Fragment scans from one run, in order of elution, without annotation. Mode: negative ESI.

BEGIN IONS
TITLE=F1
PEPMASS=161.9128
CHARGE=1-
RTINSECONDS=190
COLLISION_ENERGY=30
115.9196 100
161.9129 31
61.9871 3
END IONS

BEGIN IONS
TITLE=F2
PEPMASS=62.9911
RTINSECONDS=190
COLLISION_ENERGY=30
62.9842 100
62.9909 29
END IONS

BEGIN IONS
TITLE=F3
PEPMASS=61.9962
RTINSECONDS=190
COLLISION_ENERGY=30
61.9871 100
END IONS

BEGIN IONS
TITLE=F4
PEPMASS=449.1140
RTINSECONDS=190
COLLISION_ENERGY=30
61.9871 100
END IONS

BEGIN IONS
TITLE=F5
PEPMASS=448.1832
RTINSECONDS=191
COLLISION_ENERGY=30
61.9871 100
END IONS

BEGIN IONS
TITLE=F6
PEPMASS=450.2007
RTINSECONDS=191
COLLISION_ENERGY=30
61.9871 100
63.9913 7
END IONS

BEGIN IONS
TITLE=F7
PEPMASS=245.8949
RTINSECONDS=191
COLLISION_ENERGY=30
61.9871 100
245.8950 42
199.9014 39
END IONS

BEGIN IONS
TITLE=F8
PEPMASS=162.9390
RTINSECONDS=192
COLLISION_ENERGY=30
61.9871 100
116.9198 34
END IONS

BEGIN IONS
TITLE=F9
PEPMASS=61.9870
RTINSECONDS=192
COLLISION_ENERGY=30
61.9870 100
END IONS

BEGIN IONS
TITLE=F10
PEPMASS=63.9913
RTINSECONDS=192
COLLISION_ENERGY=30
63.9913 100
END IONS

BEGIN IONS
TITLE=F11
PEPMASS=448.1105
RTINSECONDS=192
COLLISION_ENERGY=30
61.9871 100
END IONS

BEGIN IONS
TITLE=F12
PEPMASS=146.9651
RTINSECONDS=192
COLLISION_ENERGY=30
61.9871 100
END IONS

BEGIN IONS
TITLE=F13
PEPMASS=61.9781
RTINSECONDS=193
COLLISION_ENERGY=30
61.9871 100
END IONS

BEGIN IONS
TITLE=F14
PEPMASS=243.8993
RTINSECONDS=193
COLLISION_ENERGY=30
61.9871 100
197.9061 46
243.8995 44
215.9195 3
151.9140 3
END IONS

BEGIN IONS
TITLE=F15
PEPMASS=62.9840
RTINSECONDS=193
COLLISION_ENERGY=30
62.9842 100
62.9911 30
END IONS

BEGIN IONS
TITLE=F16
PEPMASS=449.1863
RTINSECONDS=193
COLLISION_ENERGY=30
61.9871 100
END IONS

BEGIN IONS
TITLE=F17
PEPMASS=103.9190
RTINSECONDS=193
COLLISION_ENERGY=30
103.9191 100
103.9404 1
END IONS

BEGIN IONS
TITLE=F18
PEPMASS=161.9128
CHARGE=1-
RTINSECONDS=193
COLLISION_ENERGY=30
115.9196 100
161.9128 32
END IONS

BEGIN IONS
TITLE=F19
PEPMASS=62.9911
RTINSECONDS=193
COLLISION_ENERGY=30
62.9842 100
62.9910 30
END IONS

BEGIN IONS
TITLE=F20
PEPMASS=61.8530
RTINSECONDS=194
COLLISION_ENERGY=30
61.9870 100
END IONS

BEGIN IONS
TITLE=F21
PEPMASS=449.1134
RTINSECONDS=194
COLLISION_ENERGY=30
61.9871 100
END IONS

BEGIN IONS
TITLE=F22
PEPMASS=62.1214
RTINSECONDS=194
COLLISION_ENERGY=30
61.9870 100
END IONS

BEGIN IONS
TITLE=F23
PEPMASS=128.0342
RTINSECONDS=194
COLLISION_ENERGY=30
128.0343 100
82.0286 2
59.1404 1
115.2344 1
END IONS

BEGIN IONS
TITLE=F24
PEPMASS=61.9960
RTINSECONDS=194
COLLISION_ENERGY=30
61.9871 100
END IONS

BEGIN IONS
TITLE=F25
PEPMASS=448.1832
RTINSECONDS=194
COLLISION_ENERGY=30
61.9871 100
END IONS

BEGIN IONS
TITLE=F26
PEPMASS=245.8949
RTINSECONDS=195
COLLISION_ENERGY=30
61.9871 100
245.8949 45
199.9014 43
END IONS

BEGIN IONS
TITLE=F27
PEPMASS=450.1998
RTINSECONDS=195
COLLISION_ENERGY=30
61.9871 100
63.9913 6
END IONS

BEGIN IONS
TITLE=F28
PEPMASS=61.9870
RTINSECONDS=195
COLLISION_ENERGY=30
61.9870 100
END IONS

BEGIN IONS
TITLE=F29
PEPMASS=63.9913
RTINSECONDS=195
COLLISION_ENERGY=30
63.9913 100
END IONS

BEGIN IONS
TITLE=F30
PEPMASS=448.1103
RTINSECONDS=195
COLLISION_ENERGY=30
61.9871 100
END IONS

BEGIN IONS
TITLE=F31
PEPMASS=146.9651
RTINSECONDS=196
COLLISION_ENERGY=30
61.9871 100
END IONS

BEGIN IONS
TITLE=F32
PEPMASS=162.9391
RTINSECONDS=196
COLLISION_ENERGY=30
61.9871 100
116.9198 37
END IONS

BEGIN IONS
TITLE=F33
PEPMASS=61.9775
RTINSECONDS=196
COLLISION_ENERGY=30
61.9871 100
END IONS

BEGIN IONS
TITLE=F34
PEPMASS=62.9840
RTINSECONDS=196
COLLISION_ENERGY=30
62.9842 100
62.9910 30
END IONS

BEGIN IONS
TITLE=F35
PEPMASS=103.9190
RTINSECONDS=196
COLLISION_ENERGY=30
103.9191 100
103.8970 1
END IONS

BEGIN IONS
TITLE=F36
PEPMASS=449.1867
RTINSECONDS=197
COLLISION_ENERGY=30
61.9871 100
END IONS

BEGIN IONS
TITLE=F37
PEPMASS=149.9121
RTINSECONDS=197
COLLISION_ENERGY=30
103.9191 100
END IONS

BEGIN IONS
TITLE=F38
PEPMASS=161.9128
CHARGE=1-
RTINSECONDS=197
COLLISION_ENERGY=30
115.9197 100
161.9129 28
61.9870 4
END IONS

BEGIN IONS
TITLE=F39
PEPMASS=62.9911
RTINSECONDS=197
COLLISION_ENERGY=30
62.9842 100
62.9909 30
END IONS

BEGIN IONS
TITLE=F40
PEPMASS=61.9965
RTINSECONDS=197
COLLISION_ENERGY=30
61.9870 100
END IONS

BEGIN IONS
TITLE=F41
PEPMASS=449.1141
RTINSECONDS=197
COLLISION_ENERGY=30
61.9871 100
END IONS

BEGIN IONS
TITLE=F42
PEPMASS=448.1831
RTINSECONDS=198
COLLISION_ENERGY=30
61.9871 100
END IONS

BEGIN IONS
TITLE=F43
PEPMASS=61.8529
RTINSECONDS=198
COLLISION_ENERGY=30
61.9871 100
END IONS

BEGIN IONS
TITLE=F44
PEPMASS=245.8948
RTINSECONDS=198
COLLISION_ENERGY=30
61.9871 100
199.9014 40
245.8949 38
END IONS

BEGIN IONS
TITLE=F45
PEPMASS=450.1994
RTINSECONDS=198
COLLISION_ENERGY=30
61.9871 100
63.9913 6
END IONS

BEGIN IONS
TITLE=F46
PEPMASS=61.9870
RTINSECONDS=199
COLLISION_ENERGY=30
61.9870 100
END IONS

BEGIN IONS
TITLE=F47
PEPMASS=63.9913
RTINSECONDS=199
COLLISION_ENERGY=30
63.9913 100
END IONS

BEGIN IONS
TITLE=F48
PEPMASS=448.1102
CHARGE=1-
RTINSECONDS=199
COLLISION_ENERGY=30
61.9871 100
END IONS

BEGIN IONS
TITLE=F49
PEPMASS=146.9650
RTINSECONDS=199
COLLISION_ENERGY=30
61.9871 100
END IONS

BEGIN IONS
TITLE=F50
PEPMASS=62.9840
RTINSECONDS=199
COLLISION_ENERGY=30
62.9841 100
62.9910 31
END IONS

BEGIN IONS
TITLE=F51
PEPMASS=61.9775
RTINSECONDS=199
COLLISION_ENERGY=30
61.9871 100
END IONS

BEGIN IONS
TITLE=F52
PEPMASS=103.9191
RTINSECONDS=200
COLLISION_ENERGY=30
103.9191 100
103.8985 1
END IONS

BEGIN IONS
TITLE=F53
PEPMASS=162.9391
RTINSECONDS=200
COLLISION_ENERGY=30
61.9871 100
116.9198 25
END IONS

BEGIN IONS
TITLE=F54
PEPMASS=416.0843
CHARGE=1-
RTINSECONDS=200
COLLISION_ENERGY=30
61.9871 100
END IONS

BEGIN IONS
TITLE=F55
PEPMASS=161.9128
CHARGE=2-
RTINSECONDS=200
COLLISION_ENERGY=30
115.9196 100
161.9128 33
61.9870 3
END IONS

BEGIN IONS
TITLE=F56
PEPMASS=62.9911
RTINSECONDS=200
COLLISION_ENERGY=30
62.9842 100
62.9910 30
END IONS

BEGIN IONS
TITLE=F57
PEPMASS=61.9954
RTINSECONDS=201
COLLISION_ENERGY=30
61.9870 100
END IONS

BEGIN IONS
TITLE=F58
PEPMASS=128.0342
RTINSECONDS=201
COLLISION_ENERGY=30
128.0343 100
82.0286 3
83.1539 2
123.2554 1
93.4803 1
62.4375 1
END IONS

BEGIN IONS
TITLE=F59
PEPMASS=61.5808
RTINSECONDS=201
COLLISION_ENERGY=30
61.9870 100
END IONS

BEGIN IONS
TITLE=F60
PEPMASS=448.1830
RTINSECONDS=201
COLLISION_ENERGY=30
61.9870 100
END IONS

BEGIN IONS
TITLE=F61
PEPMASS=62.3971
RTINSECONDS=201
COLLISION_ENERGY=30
61.9870 100
END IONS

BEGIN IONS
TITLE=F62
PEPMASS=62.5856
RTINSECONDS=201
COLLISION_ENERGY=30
61.9869 100
62.9839 2
62.9910 1
END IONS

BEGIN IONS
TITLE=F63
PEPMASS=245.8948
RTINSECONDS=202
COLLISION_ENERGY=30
61.9871 100
199.9014 43
245.8950 39
END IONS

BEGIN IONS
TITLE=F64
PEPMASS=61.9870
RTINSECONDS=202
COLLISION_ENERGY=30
61.9870 100
END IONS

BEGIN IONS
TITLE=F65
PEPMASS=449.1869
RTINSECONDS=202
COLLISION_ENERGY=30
61.9870 100
END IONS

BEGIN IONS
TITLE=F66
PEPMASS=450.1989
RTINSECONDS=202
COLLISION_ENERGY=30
61.9871 100
63.9913 10
END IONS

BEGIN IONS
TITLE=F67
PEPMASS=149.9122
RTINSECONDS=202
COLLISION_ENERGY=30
103.9191 100
END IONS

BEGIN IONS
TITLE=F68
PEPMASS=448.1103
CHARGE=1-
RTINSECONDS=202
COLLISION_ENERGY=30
61.9871 100
END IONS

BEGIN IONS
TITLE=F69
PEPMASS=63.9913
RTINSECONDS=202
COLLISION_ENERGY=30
63.9913 100
END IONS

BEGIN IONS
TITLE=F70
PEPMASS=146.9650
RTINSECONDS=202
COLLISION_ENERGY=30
61.9871 100
END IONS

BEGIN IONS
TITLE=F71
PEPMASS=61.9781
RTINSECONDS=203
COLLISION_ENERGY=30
61.9870 100
END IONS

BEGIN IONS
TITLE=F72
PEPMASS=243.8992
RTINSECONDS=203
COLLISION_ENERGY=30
61.9871 100
197.9061 44
243.8995 38
103.9191 4
END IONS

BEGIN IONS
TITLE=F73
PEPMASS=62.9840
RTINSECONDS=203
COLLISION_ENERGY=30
62.9842 100
62.9910 31
END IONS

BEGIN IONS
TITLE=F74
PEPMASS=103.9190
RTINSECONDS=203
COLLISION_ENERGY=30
103.9191 100
103.8973 1
END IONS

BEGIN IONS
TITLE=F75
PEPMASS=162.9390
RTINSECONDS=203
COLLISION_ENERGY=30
61.9871 100
116.9198 35
END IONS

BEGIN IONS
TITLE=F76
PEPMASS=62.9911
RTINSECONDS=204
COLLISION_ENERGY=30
62.9842 100
62.9909 30
END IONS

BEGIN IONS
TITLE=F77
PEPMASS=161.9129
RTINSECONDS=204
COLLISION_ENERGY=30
115.9196 100
161.9128 30
61.9871 3
END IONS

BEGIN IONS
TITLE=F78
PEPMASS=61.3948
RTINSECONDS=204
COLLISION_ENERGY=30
61.8530 100
61.3937 83
61.3977 36
61.5801 21
END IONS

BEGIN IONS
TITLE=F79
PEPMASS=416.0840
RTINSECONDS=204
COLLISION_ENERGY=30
61.9871 100
END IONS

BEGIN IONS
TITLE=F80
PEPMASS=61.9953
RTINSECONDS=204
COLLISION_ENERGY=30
61.9870 100
END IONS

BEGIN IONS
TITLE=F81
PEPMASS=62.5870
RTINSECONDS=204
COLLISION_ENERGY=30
61.9870 100
62.9839 3
62.9910 1
END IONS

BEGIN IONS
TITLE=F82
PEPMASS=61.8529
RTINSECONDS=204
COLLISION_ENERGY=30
61.9870 100
END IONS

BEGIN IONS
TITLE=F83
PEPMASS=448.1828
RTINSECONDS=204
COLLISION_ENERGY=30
61.9871 100
END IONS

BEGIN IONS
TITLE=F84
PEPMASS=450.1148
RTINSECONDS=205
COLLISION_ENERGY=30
61.9871 100
63.9913 12
END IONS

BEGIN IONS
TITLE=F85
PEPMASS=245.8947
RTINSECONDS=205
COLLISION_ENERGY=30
61.9871 100
245.8949 43
199.9014 41
END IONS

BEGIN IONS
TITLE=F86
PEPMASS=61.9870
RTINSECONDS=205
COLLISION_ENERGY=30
61.9870 100
END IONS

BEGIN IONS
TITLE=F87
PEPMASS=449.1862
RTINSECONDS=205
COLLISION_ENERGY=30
61.9871 100
END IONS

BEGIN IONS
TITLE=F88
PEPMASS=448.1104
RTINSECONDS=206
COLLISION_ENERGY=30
61.9870 100
END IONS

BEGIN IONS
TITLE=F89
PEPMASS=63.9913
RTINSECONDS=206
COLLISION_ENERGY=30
63.9913 100
END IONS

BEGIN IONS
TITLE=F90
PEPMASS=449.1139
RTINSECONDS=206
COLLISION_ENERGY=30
61.9871 100
END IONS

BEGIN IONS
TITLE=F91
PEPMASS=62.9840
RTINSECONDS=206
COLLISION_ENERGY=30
62.9841 100
62.9909 30
END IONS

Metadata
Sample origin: Arabidopsis thaliana
Mass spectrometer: Thermo Q Exactive HF hybrid Orbitrap
Preparation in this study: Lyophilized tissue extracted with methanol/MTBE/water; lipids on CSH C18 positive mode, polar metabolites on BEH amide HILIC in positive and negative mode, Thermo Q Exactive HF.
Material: plant tissue
Method: HILIC amide, negative mode
Project: Arabidopsis Nit1 knockout metabolomics
Repository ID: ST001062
